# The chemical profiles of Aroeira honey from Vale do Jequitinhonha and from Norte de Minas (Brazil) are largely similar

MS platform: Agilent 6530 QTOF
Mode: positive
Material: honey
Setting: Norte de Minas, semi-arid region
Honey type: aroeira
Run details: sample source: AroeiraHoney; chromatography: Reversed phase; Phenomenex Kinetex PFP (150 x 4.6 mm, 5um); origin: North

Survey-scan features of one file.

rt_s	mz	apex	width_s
330	922.011	3.1e4	90
330	106.066	7.1e3	3
333	383.146	1.6e4	6
334	152.057	5.7e3	6
335	137.046	4.2e3	6
337	121.051	1.0e4	78
338	121.064	8.6e3	4
342	146.060	3.7e3	6
344	174.056	2.1e4	5
346	478.390	4.2e3	6
347	383.146	6.8e3	6
349	232.155	5.4e4	27
349	250.166	2.5e4	26
355	251.169	3.9e3	22
358	224.129	7.3e3	4
359	301.142	3.8e4	5
359	106.065	8.2e3	3
376	310.130	4.7e4	5
376	292.119	1.7e4	5
376	106.066	5.4e3	5
378	160.076	4.5e4	4
378	130.066	4.6e3	5
383	174.150	7.3e5	5
383	311.075	4.9e3	5
384	232.143	4.7e3	3
393	372.104	4.3e3	14
393	311.133	1.6e5	14
393	106.066	6.3e3	4
394	282.135	1.6e4	14
394	122.096	3.9e3	5
394	328.140	2.4e5	14
394	302.145	4.4e3	11
395	310.130	9.1e5	14
395	292.119	5.2e4	14
395	264.124	4.0e4	14
395	178.087	1.1e4	11
395	161.068	6.8e3	15
395	132.081	1.0e4	12
397	350.122	1.9e5	8
397	490.193	6.3e4	9
397	472.182	2.2e4	9
397	366.095	1.3e4	11
397	531.165	4.9e3	6
398	512.175	2.5e4	5
398	204.033	7.7e3	5
398	102.047	4.5e3	5
398	332.111	3.9e3	7
398	120.087	1.2e6	4
398	103.055	4.2e5	5
398	121.084	3.6e5	5
398	107.050	1.6e5	5
398	166.087	9.1e4	6
398	131.050	8.5e4	5
398	105.070	2.2e4	5
398	119.073	1.8e4	5
398	105.045	1.4e4	5
398	118.065	1.1e4	5
398	369.112	9.3e3	4
398	210.051	5.2e3	5
398	534.190	5.0e3	3
398	302.011	3.9e3	5
399	149.060	2.4e4	5
399	188.069	3.8e3	5
402	302.116	4.9e3	5
405	189.066	4.8e3	3
407	389.179	5.7e3	5
410	110.071	3.8e3	6
411	302.114	2.6e4	4
411	320.125	1.5e4	4
413	130.065	4.8e3	6
414	280.118	6.8e3	6
414	266.139	1.6e4	4
414	367.151	1.2e4	4
414	284.150	6.1e3	4
415	302.144	7.1e3	13
416	136.076	4.1e3	4
418	389.178	1.0e4	4
419	118.920	6.7e3	132
421	203.053	5.4e3	114
421	175.087	5.3e3	13
422	217.105	5.5e3	29
424	335.124	8.0e3	4
426	178.086	7.4e3	7
429	103.055	6.9e3	4
429	131.930	4.2e3	150
429	105.070	9.6e4	4
430	331.130	5.2e3	4
431	349.140	4.5e3	4
432	266.139	5.1e4	18
433	284.150	2.4e4	18
435	227.126	9.9e3	5
437	148.076	7.9e3	5
437	186.149	5.4e3	31
440	118.066	1.9e4	4
440	170.081	1.2e4	4
441	138.072	2.5e5	4
441	125.040	2.8e4	5
441	121.047	2.7e4	5
441	184.077	9.5e3	4
441	167.050	4.3e3	4
